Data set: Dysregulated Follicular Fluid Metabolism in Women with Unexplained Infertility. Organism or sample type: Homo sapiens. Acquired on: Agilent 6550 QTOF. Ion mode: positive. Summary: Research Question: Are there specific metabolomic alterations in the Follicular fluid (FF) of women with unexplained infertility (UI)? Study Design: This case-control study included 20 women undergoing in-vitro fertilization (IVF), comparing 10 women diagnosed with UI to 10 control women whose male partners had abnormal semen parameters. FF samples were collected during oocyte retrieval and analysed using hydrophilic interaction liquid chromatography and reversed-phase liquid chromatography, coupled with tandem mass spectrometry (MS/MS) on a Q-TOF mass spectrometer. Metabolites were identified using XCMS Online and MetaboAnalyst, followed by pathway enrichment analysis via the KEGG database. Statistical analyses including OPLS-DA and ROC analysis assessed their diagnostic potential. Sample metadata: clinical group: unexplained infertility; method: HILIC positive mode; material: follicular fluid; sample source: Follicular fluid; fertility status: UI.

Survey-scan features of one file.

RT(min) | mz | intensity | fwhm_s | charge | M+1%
2.36 | 868.538 | 2.9e3 | 55 | - | -
2.42 | 226.178 | 3.5e3 | 21 | - | -
2.42 | 539.536 | 2.4e3 | 159 | - | -
2.49 | 679.504 | 3.4e3 | 34 | - | -
2.49 | 117.068 | 2.4e3 | 51 | - | -
2.49 | 460.244 | 2.1e3 | 45 | - | -
2.49 | 624.618 | 1.8e3 | 56 | - | -
2.56 | 429.116 | 2.6e3 | 30 | - | -
2.56 | 109.075 | 2.1e3 | 74 | - | -
2.56 | 568.562 | 2.1e3 | 101 | - | -
2.63 | 532.431 | 6.4e3 | 152 | - | -
2.63 | 281.244 | 6.1e3 | 15 | - | -
2.63 | 533.447 | 5.7e3 | 15 | - | -
2.63 | 557.448 | 4.7e3 | 15 | - | -
2.63 | 615.452 | 4.5e3 | 35 | - | -
2.63 | 455.331 | 3.4e3 | 91 | - | -
2.63 | 384.342 | 2.8e3 | 166 | - | -
2.63 | 488.388 | 2.7e3 | 173 | - | -
2.63 | 351.210 | 2.5e3 | 23 | - | -
2.63 | 533.336 | 2.5e3 | 149 | - | -
2.63 | 577.364 | 2.5e3 | 122 | - | -
2.63 | 571.425 | 2.4e3 | 19 | - | -
2.63 | 392.283 | 2.3e3 | 23 | - | -
2.63 | 468.473 | 2.2e3 | 103 | - | -
2.63 | 388.145 | 2.1e3 | 27 | - | -
2.63 | 135.079 | 2.0e3 | 44 | - | -
2.63 | 637.462 | 2.0e3 | 19 | - | -
2.63 | 244.222 | 1.8e3 | 38 | - | -
2.68 | 540.441 | 2.6e3 | 138 | - | -
2.68 | 511.323 | 2.5e3 | 122 | - | -
2.68 | 115.122 | 1.9e3 | 27 | - | -
2.76 | 227.125 | 2.9e3 | 19 | - | -
2.81 | 650.588 | 4.5e3 | 15 | - | -
2.81 | 598.344 | 4.5e3 | 20 | - | -
2.88 | 460.238 | 3.9e3 | 46 | - | -
2.88 | 127.121 | 2.3e3 | 183 | - | -
2.93 | 680.627 | 4.0e3 | 113 | - | -
2.93 | 371.323 | 3.0e3 | 69 | - | -
2.93 | 294.949 | 2.8e3 | 102 | - | -
2.93 | 694.636 | 2.8e3 | 61 | - | -
2.93 | 121.074 | 2.6e3 | 135 | - | -
2.93 | 690.554 | 2.1e3 | 19 | - | -
2.93 | 372.346 | 1.9e3 | 40 | - | -
3.01 | 585.369 | 6.2e3 | 32 | - | -
3.01 | 184.106 | 4.1e3 | 119 | - | -
3.01 | 211.117 | 3.0e3 | 168 | - | -
3.01 | 774.560 | 2.7e3 | 15 | - | -
3.01 | 737.648 | 2.4e3 | 20 | - | -
3.01 | 257.225 | 2.3e3 | 24 | - | -
3.01 | 682.591 | 2.2e3 | 37 | - | -
3.01 | 262.236 | 2.1e3 | 101 | - | -
3.01 | 117.068 | 1.9e3 | 23 | - | -
3.08 | 191.072 | 6.8e3 | 93 | - | -
3.08 | 516.419 | 6.5e3 | 183 | 1 | 33
3.08 | 127.071 | 5.2e3 | 25 | - | -
3.08 | 140.080 | 5.1e3 | 148 | - | -
3.08 | 656.575 | 5.0e3 | 159 | - | -
3.08 | 115.053 | 4.5e3 | 49 | - | -
3.08 | 544.452 | 3.9e3 | 146 | - | -
3.08 | 327.249 | 3.8e3 | 267 | - | -
3.08 | 537.390 | 3.8e3 | 120 | - | -
3.08 | 628.545 | 3.7e3 | 153 | - | -
3.08 | 794.715 | 3.1e3 | 106 | - | -
3.08 | 145.097 | 3.1e3 | 162 | - | -
3.08 | 559.512 | 3.0e3 | 148 | - | -
3.08 | 223.974 | 2.9e3 | 47 | - | -
3.08 | 272.967 | 2.4e3 | 70 | - | -
3.08 | 738.652 | 2.4e3 | 27 | - | -
3.08 | 128.064 | 1.9e3 | 35 | - | -
3.08 | 806.715 | 1.9e3 | 20 | - | -
3.08 | 904.821 | 1.8e3 | 17 | - | -
3.08 | 670.633 | 1.7e3 | 20 | - | -
3.14 | 116.999 | 5.4e3 | 82 | - | -
3.14 | 131.014 | 5.2e3 | 82 | - | -
3.14 | 251.033 | 5.2e3 | 90 | - | -
3.14 | 359.312 | 4.2e3 | 72 | - | -
3.14 | 684.606 | 4.1e3 | 150 | - | -
3.14 | 120.010 | 3.9e3 | 79 | - | -
3.14 | 448.340 | 3.7e3 | 31 | - | -
3.14 | 265.001 | 3.7e3 | 109 | - | -
3.14 | 313.272 | 3.5e3 | 102 | - | -
3.14 | 685.429 | 3.0e3 | 151 | - | -
3.14 | 157.096 | 2.6e3 | 85 | - | -
3.14 | 587.543 | 2.6e3 | 143 | - | -
3.14 | 116.106 | 2.6e3 | 20 | - | -
3.14 | 768.698 | 2.5e3 | 88 | - | -
3.14 | 214.118 | 2.3e3 | 101 | - | -
3.14 | 823.749 | 2.2e3 | 61 | - | -
3.14 | 202.114 | 2.2e3 | 82 | - | -
3.14 | 161.061 | 2.1e3 | 49 | - | -
3.14 | 792.696 | 2.1e3 | 43 | - | -
3.14 | 103.085 | 2.0e3 | 44 | - | -
3.14 | 777.570 | 1.9e3 | 37 | - | -
3.21 | 250.081 | 5.5e3 | 40 | - | -
3.21 | 381.295 | 4.1e3 | 75 | - | -
3.21 | 113.070 | 3.3e3 | 116 | - | -
3.21 | 335.097 | 2.9e3 | 85 | - | -
3.21 | 246.077 | 2.8e3 | 109 | - | -
3.21 | 806.614 | 2.8e3 | 24 | - | -
3.21 | 712.636 | 2.6e3 | 152 | - | -
3.21 | 567.567 | 2.3e3 | 138 | - | -
3.21 | 142.131 | 1.9e3 | 35 | - | -
3.26 | 268.103 | 5.9e3 | 15 | - | -
3.26 | 428.369 | 5.3e3 | 27 | - | -
3.26 | 341.302 | 5.1e3 | 79 | - | -
3.26 | 125.070 | 3.2e3 | 141 | - | -
3.26 | 188.137 | 2.9e3 | 154 | - | -
3.26 | 707.638 | 2.8e3 | 64 | - | -
3.26 | 810.744 | 2.7e3 | 84 | - | -
3.26 | 723.504 | 2.5e3 | 97 | - | -
3.26 | 740.665 | 2.2e3 | 44 | - | -
3.26 | 644.488 | 2.2e3 | 57 | - | -
3.26 | 280.176 | 2.2e3 | 44 | - | -
3.34 | 422.324 | 3.8e3 | 22 | - | -
3.34 | 489.310 | 2.2e3 | 148 | - | -
3.34 | 657.579 | 2.2e3 | 37 | - | -
3.34 | 171.158 | 2.0e3 | 47 | - | -
3.39 | 893.615 | 3.1e3 | 61 | - | -
3.39 | 141.100 | 2.5e3 | 97 | - | -
3.39 | 151.041 | 2.2e3 | 64 | - | -
3.39 | 849.764 | 1.9e3 | 50 | - | -
3.39 | 277.113 | 1.8e3 | 34 | - | -
3.46 | 825.675 | 2.5e3 | 37 | - | -
3.46 | 772.624 | 2.3e3 | 19 | - | -
3.46 | 234.076 | 2.2e3 | 47 | - | -
3.46 | 809.731 | 2.0e3 | 39 | - | -
3.46 | 834.746 | 1.8e3 | 51 | - | -
3.54 | 276.086 | 2.9e3 | 93 | - | -
3.59 | 112.049 | 3.5e3 | 34 | - | -
3.59 | 774.536 | 3.3e3 | 58 | - | -
3.59 | 112.086 | 3.2e3 | 183 | - | -
3.59 | 851.632 | 2.3e3 | 30 | - | -
3.59 | 469.386 | 2.0e3 | 39 | - | -
3.65 | 356.280 | 3.4e3 | 116 | - | -
3.65 | 205.069 | 2.7e3 | 79 | - | -
3.65 | 158.126 | 2.6e3 | 95 | - | -
3.65 | 245.158 | 2.5e3 | 109 | - | -
3.73 | 589.455 | 4.3e3 | 162 | - | -
3.73 | 344.312 | 3.3e3 | 207 | - | -
3.77 | 783.508 | 5.3e3 | 45 | 1 | 47
3.77 | 143.080 | 5.3e3 | 112 | - | -
3.77 | 623.614 | 4.9e3 | 154 | 1 | 48
3.77 | 596.588 | 3.0e3 | 160 | - | -
3.83 | 340.246 | 3.8e3 | 32 | - | -
3.83 | 460.259 | 3.0e3 | 26 | - | -
3.83 | 424.350 | 2.9e3 | 14 | - | -
3.83 | 280.175 | 2.5e3 | 24 | - | -
3.83 | 198.140 | 2.5e3 | 145 | - | -
3.83 | 215.148 | 2.1e3 | 85 | - | -
3.90 | 254.104 | 2.9e3 | 85 | - | -
3.90 | 166.095 | 2.7e3 | 148 | - | -
3.90 | 172.106 | 2.5e3 | 91 | - | -
3.90 | 262.236 | 2.4e3 | 25 | - | -
3.95 | 166.071 | 6.2e3 | 24 | - | -
3.95 | 317.112 | 2.7e3 | 104 | - | -
3.95 | 257.159 | 2.6e3 | 104 | - | -
3.95 | 223.974 | 2.5e3 | 21 | - | -
4.01 | 455.115 | 6.5e3 | 66 | - | -
4.01 | 543.341 | 6.3e3 | 113 | - | -
4.01 | 601.350 | 4.4e3 | 74 | - | -
4.01 | 553.384 | 3.1e3 | 160 | - | -
4.01 | 895.616 | 2.9e3 | 58 | - | -
4.01 | 411.108 | 2.6e3 | 85 | - | -
4.01 | 310.158 | 2.3e3 | 17 | - | -
4.01 | 334.113 | 2.1e3 | 27 | - | -
4.07 | 573.320 | 4.3e3 | 78 | - | -
4.07 | 276.104 | 3.8e3 | 124 | - | -
4.07 | 361.092 | 3.4e3 | 70 | - | -
4.07 | 152.056 | 3.0e3 | 78 | - | -
4.07 | 305.112 | 2.6e3 | 138 | - | -
4.07 | 255.141 | 2.5e3 | 85 | - | -
4.07 | 243.140 | 2.5e3 | 82 | - | -
4.07 | 899.634 | 2.5e3 | 47 | - | -
4.07 | 424.226 | 2.3e3 | 87 | - | -
4.07 | 216.132 | 2.2e3 | 104 | - | -
4.07 | 596.391 | 2.0e3 | 24 | - | -
4.12 | 595.584 | 4.8e3 | 158 | - | -
4.12 | 284.170 | 2.5e3 | 104 | - | -
4.12 | 325.231 | 2.4e3 | 97 | - | -
4.12 | 355.164 | 2.1e3 | 66 | - | -
4.12 | 214.135 | 2.0e3 | 24 | - | -
4.18 | 312.210 | 3.6e3 | 30 | - | -
4.18 | 169.096 | 2.1e3 | 91 | - | -
4.24 | 779.596 | 5.0e3 | 19 | 1 | 62
4.24 | 839.689 | 4.9e3 | 26 | - | -
4.24 | 825.675 | 4.4e3 | 16 | - | -
4.24 | 821.642 | 4.1e3 | 13 | - | -
4.24 | 841.706 | 4.1e3 | 19 | - | -
4.24 | 604.306 | 3.2e3 | 16 | - | -
4.29 | 829.703 | 6.8e3 | 33 | 1 | 49
4.29 | 771.630 | 6.7e3 | 16 | - | -
4.29 | 823.657 | 4.7e3 | 32 | - | -
4.29 | 849.617 | 4.4e3 | 15 | - | -
4.29 | 981.719 | 3.2e3 | 19 | - | -
4.29 | 545.281 | 2.4e3 | 48 | - | -
4.33 | 776.561 | 4.9e3 | 108 | - | -
4.33 | 853.645 | 3.8e3 | 16 | - | -
4.33 | 823.602 | 3.6e3 | 12 | - | -
4.33 | 743.599 | 3.3e3 | 12 | - | -
4.33 | 479.296 | 2.5e3 | 12 | - | -
